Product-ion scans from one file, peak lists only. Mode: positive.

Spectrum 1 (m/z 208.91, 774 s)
181.03 100
124.96 58
192.08 41
191.03 37
83.98 32
190.06 31
152.97 23
199.27 22
166.07 17
196.47 17
180.06 15
164.09 15
69.96 8
198.43 8
176.06 7
195.78 6
162.06 6
167.07 6
194.04 6
197.18 5
136.06 5
200.26 4
178.11 4
185.07 3
112.05 3
205.48 3
138.17 3
188.55 3

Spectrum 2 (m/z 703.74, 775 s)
584.35 100
319.26 72
320.22 59
502.46 56
384.34 55
383.25 46
402.25 39
401.21 26
201.09 20
520.34 20
501.39 18
583.38 17
366.34 15
585.45 12
684.52 11
685.40 11
503.52 11
519.49 9
385.37 8
202.18 8
598.55 7
305.23 7
686.29 7
580.07 7
338.44 6
403.30 6
398.37 6
321.30 4

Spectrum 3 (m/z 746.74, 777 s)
627.53 100
545.46 67
319.26 45
426.31 43
320.37 43
427.31 39
544.43 36
402.18 31
403.28 21
628.40 18
729.43 17
401.36 16
321.28 14
626.72 13
546.58 12
730.32 11
702.58 9
632.67 7
485.40 7
428.41 6
408.23 6
624.55 4
705.55 3
391.36 3
713.64 3
474.55 3
707.45 3
598.64 3

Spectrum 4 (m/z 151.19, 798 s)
132.92 100
103.98 29
134.01 22
80.82 13
71.17 4
105.03 4
134.94 3
109.94 3
119.92 3

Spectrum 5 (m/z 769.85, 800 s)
751.43 100
650.35 83
568.43 71
651.37 47
668.37 40
752.43 31
750.50 31
569.39 25
652.38 18
733.43 16
554.29 14
454.19 13
667.45 10
669.36 10
469.25 9
468.25 7
622.40 7
734.42 7
537.29 7
753.50 6
551.39 5
455.24 4
722.41 4
570.40 4
720.41 4
623.53 4
451.32 3
653.41 3

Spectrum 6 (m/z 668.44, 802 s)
568.34 100
650.23 50
569.33 23
649.37 13
651.39 12
468.25 3
567.53 2

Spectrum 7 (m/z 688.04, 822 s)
369.18 100
319.18 95
569.31 92
487.39 67
401.18 52
201.11 33
570.31 20
370.21 19
402.42 15
320.31 14
488.45 11
383.38 8
583.24 7
669.52 6
283.10 5
568.27 5
668.97 4
486.40 3
572.31 3
386.13 3
670.74 3
305.24 3
675.68 3
530.33 3
287.19 3
371.25 2
502.72 2
321.29 2

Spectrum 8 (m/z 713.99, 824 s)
319.22 100
595.36 90
395.26 85
513.35 64
401.17 57
385.24 22
596.40 18
396.30 18
597.46 17
695.34 16
303.20 13
514.34 13
320.24 10
696.41 10
397.37 10
594.32 9
515.40 8
402.31 7
694.40 7
497.18 6
668.41 6
512.25 4
519.45 4
284.26 4
283.12 4
386.27 4
267.21 3
304.35 3

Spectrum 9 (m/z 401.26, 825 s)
201.02 100
283.25 17
201.86 14
165.10 7
166.11 7
183.28 4
138.08 2
302.81 2

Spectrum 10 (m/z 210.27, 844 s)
181.02 100
192.01 81
165.98 38
164.05 21
182.05 17
193.03 13
191.07 11
183.12 11
136.07 11
125.03 9
83.95 7
164.92 6
109.93 6
169.05 5
194.22 4
166.99 4
130.00 4
150.12 3
163.08 3
126.01 3
153.12 3
139.05 2
69.95 2
146.04 2

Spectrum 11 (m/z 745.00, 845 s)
319.25 100
625.38 97
425.31 91
543.40 71
401.29 60
626.36 25
426.29 23
544.41 18
320.37 13
402.31 10
519.37 9
725.51 4
283.15 3
284.34 3
726.52 3
424.66 3
343.46 2
383.43 2
484.42 2

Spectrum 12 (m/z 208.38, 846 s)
181.03 100
191.99 49
125.01 33
165.93 27
190.01 20
190.93 15
83.91 15
164.02 14
152.93 11
189.04 9
136.04 8
179.08 5
137.09 5
69.92 5
165.11 4
140.03 3
111.98 3
162.19 3
163.10 3
110.03 3
148.03 3
139.00 2
138.01 2

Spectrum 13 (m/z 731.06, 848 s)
611.37 100
319.23 91
411.24 77
529.33 61
401.22 48
519.26 38
612.37 26
530.27 21
412.31 19
320.21 12
402.22 11
520.38 8
613.31 8
711.40 6
531.50 6
413.41 4
712.44 4
305.19 4
625.45 3
395.19 3
283.21 3
284.24 3
714.25 2
219.08 2
713.24 2
484.32 2
329.40 2

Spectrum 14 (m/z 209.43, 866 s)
181.00 100
192.01 57
165.97 29
124.93 18
164.05 17
191.06 14
135.92 12
152.86 10
83.96 10
182.09 10
109.92 8
69.92 5
190.04 5
193.09 4
165.12 4
123.08 3
126.04 3
137.04 3
138.10 3
130.05 3
163.04 2

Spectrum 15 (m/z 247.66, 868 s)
230.02 100
229.12 67
117.97 61
219.13 47
231.06 39
212.06 24
202.23 17
204.07 14
119.09 14
175.08 12
129.09 12
203.15 11
201.09 10
169.47 10
220.16 9
147.13 9
206.04 8
84.00 7
175.91 7
217.10 6
130.02 6
162.08 6
148.05 6
133.05 6
212.69 5
170.01 5
171.22 5
239.33 5

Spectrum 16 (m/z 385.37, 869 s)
202.99 100
203.98 98
204.98 23
140.03 12
249.07 9
367.13 8
368.24 7
366.18 7
270.16 5
269.15 2

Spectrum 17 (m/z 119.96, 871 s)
72.85 100
101.89 82
73.93 74
71.89 36
58.90 35
59.93 16
57.95 13
92.99 6
101.09 5
103.01 3

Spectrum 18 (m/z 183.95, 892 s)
165.96 100
165.09 61
124.91 27
138.04 12
137.07 9
167.02 8
139.97 6
156.08 5
155.00 5
152.06 4
109.01 3
174.11 3
154.11 3
111.92 2
171.46 2
174.62 2

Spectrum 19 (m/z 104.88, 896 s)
86.87 100
85.90 36
59.85 32
87.99 7
57.91 2

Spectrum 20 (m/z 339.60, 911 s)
321.19 100
322.17 51
303.22 35
241.17 24
320.13 18
158.86 18
292.09 18
191.92 15
304.33 11
294.18 10
240.18 9
293.19 7
308.09 7
195.15 6
295.23 6
296.12 6
226.24 6
323.20 6
254.28 6
156.17 6
211.09 5
210.14 4
268.12 4
307.28 4
170.05 4
251.17 4
239.05 4
310.01 3

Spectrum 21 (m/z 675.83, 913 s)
657.27 100
656.27 54
658.36 42
612.25 33
556.36 30
573.25 29
630.27 18
474.41 15
613.42 15
356.26 12
546.37 12
319.31 11
574.37 11
338.36 10
659.43 10
555.30 10
320.36 10
557.37 9
631.27 9
355.35 8
632.34 8
401.31 7
611.31 7
305.22 7
201.13 7
629.41 6
615.22 6
614.27 6

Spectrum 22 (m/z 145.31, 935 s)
127.92 100
128.87 16
103.86 12
97.99 11
86.86 10
85.88 9
83.99 5
126.04 4
59.95 3
101.99 2
96.97 2
127.06 2
118.09 2

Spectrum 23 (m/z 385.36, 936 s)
202.99 100
204.00 79
204.96 32
249.02 10
139.94 9
368.17 8
366.24 7
270.04 6
367.16 6
269.21 3
324.06 2

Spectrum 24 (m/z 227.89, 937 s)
210.01 100
210.98 30
209.03 11
95.85 7
168.98 5
182.06 3

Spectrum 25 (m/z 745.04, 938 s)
319.32 100
625.39 99
425.28 94
543.47 70
401.28 58
626.36 28
426.28 22
544.44 19
320.29 13
402.34 11
519.38 6
283.21 4
725.46 3
520.33 3
284.36 3
343.39 3
383.35 2
484.35 2
726.35 2

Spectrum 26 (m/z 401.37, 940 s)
201.01 100
202.06 21
283.12 17
166.19 12
119.07 5
167.08 4
137.08 2

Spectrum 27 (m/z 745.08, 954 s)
319.25 100
625.38 99
425.33 90
543.42 69
401.33 59
626.34 29
426.32 23
544.41 20
320.26 15
402.31 12
519.45 7
283.21 4
343.51 3
284.32 3
383.35 2
484.39 2
726.43 2
725.47 2

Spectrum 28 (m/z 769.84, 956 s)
751.40 100
568.29 98
650.33 79
651.32 63
668.39 60
752.38 48
569.24 40
652.37 30
750.47 28
733.48 19
454.13 18
649.78 17
554.23 15
469.23 14
734.34 11
669.31 11
570.28 10
667.28 10
753.40 9
622.49 9
537.23 7
468.16 7
538.22 6
555.26 6
653.43 5
486.14 5
411.17 4
551.20 4

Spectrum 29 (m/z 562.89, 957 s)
319.19 100
443.17 81
243.07 64
361.24 57
201.04 47
401.26 26
320.23 18
444.24 18
244.14 10
362.33 10
202.01 6
543.29 6
402.36 5
544.31 5
545.24 4
183.20 3
546.21 3
165.09 2
445.38 2
284.23 2

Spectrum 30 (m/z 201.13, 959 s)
183.13 100
164.98 74
154.08 51
83.92 38
100.04 31
165.99 31
184.30 22
111.04 18
121.86 18
124.01 16
139.17 16
167.86 15
119.99 15
138.25 14
130.14 12
120.89 7
112.98 6
119.26 4
155.13 4
84.87 3
109.97 3

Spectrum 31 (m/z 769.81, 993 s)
751.37 100
650.40 78
568.44 72
651.41 44
668.40 36
752.41 32
569.38 24
750.37 24
652.44 16
733.41 15
554.31 13
454.27 11
669.41 10
667.42 8
622.44 7
469.32 7
537.32 7
468.28 7
734.45 7
551.42 5
485.62 4
451.39 4
753.49 4
455.27 4
555.35 4
722.50 4
720.43 4
653.46 3

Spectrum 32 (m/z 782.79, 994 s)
765.43 100
664.33 95
582.37 81
665.34 45
764.43 42
682.31 33
583.36 27
766.45 27
681.45 23
747.38 19
666.42 15
554.29 14
454.13 12
636.43 12
663.35 10
763.31 9
683.30 8
537.28 8
748.46 7
482.31 7
565.43 7
483.29 7
581.40 5
736.42 5
746.41 5
455.26 4
421.35 4
465.35 4

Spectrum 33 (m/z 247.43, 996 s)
117.91 100
229.07 87
230.01 45
228.06 45
128.93 32
219.15 24
175.12 22
115.99 15
217.05 13
202.14 13
231.19 13
187.01 12
146.98 11
83.99 10
204.16 9
201.14 9
218.18 9
200.13 8
130.08 7
156.09 6
181.02 6
211.98 5
113.91 5
203.08 4
183.03 4
115.05 4
220.18 4
133.00 4

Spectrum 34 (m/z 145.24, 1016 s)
127.96 100
97.92 14
84.02 13
128.89 11
86.93 9
126.01 8
85.97 8
103.97 8
59.95 3
96.99 3
102.02 2
117.97 2
126.97 2

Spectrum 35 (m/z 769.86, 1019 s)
751.42 100
650.42 80
568.38 78
651.39 45
668.41 40
752.42 35
750.43 30
569.37 26
733.44 19
652.43 19
454.25 14
554.36 12
669.38 11
734.46 9
667.45 9
469.33 8
649.80 8
622.46 8
537.36 7
468.36 7
551.36 5
753.47 5
455.35 4
570.43 4
722.43 4
451.34 4
485.55 4
653.42 4

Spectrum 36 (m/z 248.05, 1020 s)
117.91 100
230.10 90
229.02 81
219.15 46
231.12 46
174.99 28
232.19 22
188.96 18
205.20 16
203.01 15
217.10 12
148.00 12
181.10 12
221.19 10
202.08 10
115.92 9
215.15 9
132.95 9
129.09 8
150.03 8
211.96 7
204.07 6
188.06 6
147.09 6
220.14 5
187.11 5
218.01 5
152.08 4

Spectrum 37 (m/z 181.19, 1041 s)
164.94 100
162.92 31
135.99 30
163.93 15
162.00 12
118.97 10
136.98 8
153.04 8
160.44 5
138.04 4
125.03 4
168.60 4
154.07 4
169.37 3
112.04 3
123.01 2
151.99 2
134.99 2
95.97 2

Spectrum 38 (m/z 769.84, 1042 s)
751.41 100
650.33 82
568.43 79
651.40 51
668.37 40
752.41 35
750.51 32
569.39 28
652.38 19
733.44 17
554.29 14
454.23 13
669.40 12
667.40 10
734.42 9
469.31 8
537.28 8
622.52 8
468.32 6
753.45 5
551.34 5
722.47 5
455.28 4
623.42 4
451.33 4
485.58 4
720.52 4
653.40 4

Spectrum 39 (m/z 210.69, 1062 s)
183.07 100
193.07 75
192.03 66
182.08 48
194.05 32
169.04 22
69.93 19
166.09 17
130.08 16
165.05 16
167.07 14
181.03 10
151.01 9
186.84 8
149.89 8
155.16 8
109.98 7
164.09 7
124.05 7
168.13 6
83.88 5
201.11 5
139.13 5
126.94 5
141.14 5
140.09 5
180.10 5
131.92 4

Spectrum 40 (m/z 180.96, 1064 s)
162.93 100
162.08 53
136.99 28
118.99 27
164.06 22
124.91 18
168.86 18
154.00 17
136.05 15
112.03 15
153.08 12
139.11 10
152.02 8
108.99 7
148.95 6
159.56 5
160.09 5
121.11 5
135.02 5
122.05 4
110.91 4
94.04 4
155.32 4
138.03 3
84.87 3
151.07 3
109.83 2
119.78 2

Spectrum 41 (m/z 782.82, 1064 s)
765.44 100
664.34 94
582.39 85
665.36 47
764.52 44
682.33 34
766.41 27
583.37 25
681.38 21
747.46 19
666.39 15
454.31 14
554.37 12
763.45 11
636.43 11
663.33 9
537.28 9
483.30 9
683.32 9
482.30 7
748.53 7
581.40 6
565.38 6
746.47 5
499.75 5
421.38 4
566.48 4
465.33 4

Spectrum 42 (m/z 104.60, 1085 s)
86.85 100
85.89 33
59.87 23
57.95 3
87.96 2

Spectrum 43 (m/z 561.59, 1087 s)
319.19 100
243.08 76
443.21 72
201.01 57
361.21 53
401.24 22
320.26 13
444.30 11
244.14 8
362.25 8
543.32 7
542.24 6
202.04 6
183.13 5
544.34 4
165.07 4
402.28 3
525.39 3
484.43 2

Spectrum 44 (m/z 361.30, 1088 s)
243.02 100
201.00 49
161.14 30
244.18 11
162.03 3
165.07 2

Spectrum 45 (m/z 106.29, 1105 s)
59.83 100
87.86 31
88.95 15
60.94 5

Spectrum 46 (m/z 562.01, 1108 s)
319.26 100
443.23 79
243.09 69
361.21 55
201.07 51
401.21 22
444.22 16
320.20 13
543.29 9
362.26 8
244.07 7
202.16 6
402.33 5
183.16 4
544.23 4
525.41 4
165.12 3
284.22 3

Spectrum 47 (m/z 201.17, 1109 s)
164.92 100
153.94 92
84.03 48
99.96 42
183.07 33
137.99 33
122.01 22
166.07 13
102.12 12
155.00 9
85.83 6
146.91 6
148.10 4
111.10 4
118.04 3
141.13 3

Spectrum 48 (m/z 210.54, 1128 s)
191.99 100
182.09 98
192.97 86
183.16 83
168.99 30
194.09 20
167.04 20
146.04 19
201.07 19
109.92 19
166.12 19
165.06 19
69.95 17
95.99 16
181.20 15
124.84 14
151.06 13
164.05 13
130.06 9
186.94 9
118.11 8
139.08 8
97.11 7
149.99 6
126.04 6
180.14 5
127.00 5
198.31 4

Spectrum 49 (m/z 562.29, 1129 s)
319.21 100
443.22 89
243.03 74
361.20 56
201.04 45
401.17 22
444.23 16
320.28 15
244.20 12
362.19 10
543.31 8
544.35 6
202.18 5
546.05 4
402.24 4
165.07 4
183.06 3
445.17 3
282.96 2
166.18 2
525.48 2

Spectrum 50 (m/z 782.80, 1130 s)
765.43 100
582.37 83
664.33 80
665.34 51
764.42 42
682.35 35
766.53 27
583.35 26
681.37 19
747.37 18
666.41 13
554.32 12
636.43 11
454.26 11
537.27 10
663.39 9
683.39 9
763.40 9
483.32 8
482.34 8
748.52 7
565.33 6
581.36 6
746.35 5
465.26 5
499.88 5
637.37 4
734.48 4

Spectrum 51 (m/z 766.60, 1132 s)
747.37 100
748.43 31
665.38 28
664.31 24
582.38 21
583.43 10
682.56 8
681.64 5
666.43 5
683.52 3
424.39 3
482.38 3
566.23 3
736.50 3
738.53 3
636.51 2
393.39 2
466.38 2
678.24 2

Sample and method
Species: Streptomyces coelicolor
Acquired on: LTQ FT
Preparation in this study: nanoDESI-MS directly from colonies on agar; polar and non-polar extraction solvents; LTQ FT instrument.
Run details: material: colony on agar; treatment: untreated control; time: day 2; method: nanoDESI-MS non-polar
Title: Streptomyces coelicolor vs. bacterial signaling molecules
Repository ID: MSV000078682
